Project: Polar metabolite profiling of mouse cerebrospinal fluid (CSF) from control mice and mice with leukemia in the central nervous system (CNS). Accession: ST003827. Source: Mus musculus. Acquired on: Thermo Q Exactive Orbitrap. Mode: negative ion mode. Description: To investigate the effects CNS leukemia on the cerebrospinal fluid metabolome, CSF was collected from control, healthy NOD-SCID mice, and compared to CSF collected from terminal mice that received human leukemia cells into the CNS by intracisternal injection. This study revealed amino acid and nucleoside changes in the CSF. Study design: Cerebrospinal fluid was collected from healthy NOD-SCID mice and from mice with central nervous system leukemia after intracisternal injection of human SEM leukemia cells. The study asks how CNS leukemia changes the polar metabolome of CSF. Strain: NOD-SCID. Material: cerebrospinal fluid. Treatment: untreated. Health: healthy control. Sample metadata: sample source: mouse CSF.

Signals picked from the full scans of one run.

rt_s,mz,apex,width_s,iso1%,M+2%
584,352.042,5.6e5,14,-,-
584,100.012,4.5e5,13,-,-
585,380.052,6.0e5,19,-,-
585,353.054,1.8e6,20,-,-
585,271.046,1.3e6,17,-,-
585,402.061,8.0e5,11,-,-
585,378.037,7.8e5,32,-,-
585,317.052,7.3e5,23,-,-
585,139.051,6.1e5,35,-,-
585,382.101,5.9e5,13,-,-
585,108.044,5.9e5,37,-,-
585,214.049,5.0e5,8,-,-
585,219.176,4.3e5,19,-,-
587,321.047,4.4e6,25,13,-
587,339.960,3.0e6,16,12,-
587,304.068,2.8e6,22,16,-
587,197.996,7.8e5,18,-,-
587,389.073,7.4e5,37,8,-
587,380.037,5.0e5,21,-,-
587,216.052,4.4e5,14,-,-
589,257.030,1.4e6,30,-,-
589,406.071,9.0e5,17,-,-
589,166.054,6.9e5,62,-,-
589,437.095,4.9e5,13,-,-
590,273.025,5.1e6,19,-,-
590,174.041,3.3e6,11,-,-
590,410.103,1.8e6,64,-,-
590,295.885,1.2e6,35,-,-
590,197.977,8.9e5,27,-,-
590,137.036,8.0e5,21,-,-
590,153.990,6.0e5,10,-,-
590,145.008,5.4e5,13,-,-
590,128.007,5.3e5,14,-,-
592,134.046,3.0e6,16,-,-
592,229.035,2.7e6,15,16,-
592,152.060,2.7e6,11,-,-
592,213.982,2.3e6,97,-,-
592,131.083,1.4e6,13,-,-
592,174.088,1.3e6,13,-,-
592,185.009,1.0e6,29,-,-
592,251.041,8.0e5,18,-,-
592,505.065,5.9e5,27,-,-
592,156.030,5.8e5,30,-,-
592,189.041,5.0e5,37,-,-
593,136.040,9.3e5,148,-,-
593,316.068,9.0e5,18,-,-
593,322.078,6.9e5,35,-,-
593,274.029,6.4e5,13,-,-
593,184.025,6.1e5,41,-,-
593,192.052,5.7e5,11,-,-
593,102.020,5.4e5,25,-,-
594,390.049,5.5e5,33,-,-
595,239.115,3.7e6,13,15,-
595,249.062,2.6e6,18,3,-
595,301.057,1.8e6,16,-,-
595,381.105,7.1e5,33,-,-
595,164.035,5.8e5,53,-,-
595,207.051,4.8e5,18,-,-
597,201.041,4.3e6,16,-,-
597,361.023,1.0e6,24,-,-
597,319.068,9.9e5,22,-,-
597,345.047,7.3e5,32,-,-
597,261.025,7.2e5,16,-,-
597,418.044,5.5e5,30,-,-
597,501.070,4.5e5,10,-,-
598,193.035,5.2e6,13,-,-
598,447.059,3.0e6,11,18,-
598,248.049,1.9e6,14,-,-
598,362.042,1.9e6,33,-,-
598,144.030,1.4e6,99,-,-
598,446.063,8.6e5,11,-,-
598,100.988,5.4e5,11,-,-
598,475.054,5.2e5,18,-,-
598,406.993,5.2e5,14,-,-
598,314.052,4.9e5,25,-,-
599,272.041,9.7e5,24,-,-
599,362.054,9.6e5,12,-,-
599,364.042,8.4e5,14,-,-
600,477.070,2.7e6,14,25,-
600,493.065,1.4e6,13,-,-
600,202.036,1.0e6,21,-,-
600,213.002,1.0e6,16,-,-
600,191.028,5.8e5,11,-,-
600,461.075,4.8e5,11,-,-
600,230.031,4.5e5,13,-,-
600,521.060,4.3e5,8,-,-
600,599.020,4.3e5,10,-,-
601,405.029,1.8e6,13,-,-
601,425.004,3.9e6,10,18,11
601,336.046,3.7e6,57,13,-
601,118.999,2.6e6,13,-,-
601,502.981,1.3e6,10,10,-
601,188.057,1.1e6,13,-,-
601,332.063,9.5e5,24,-,-
601,294.994,8.4e5,14,-,-
601,217.016,8.0e5,18,-,-
601,476.073,7.9e5,11,-,-
601,191.029,6.8e5,8,-,-
601,193.062,4.9e5,14,-,-
601,535.075,4.8e5,11,-,-
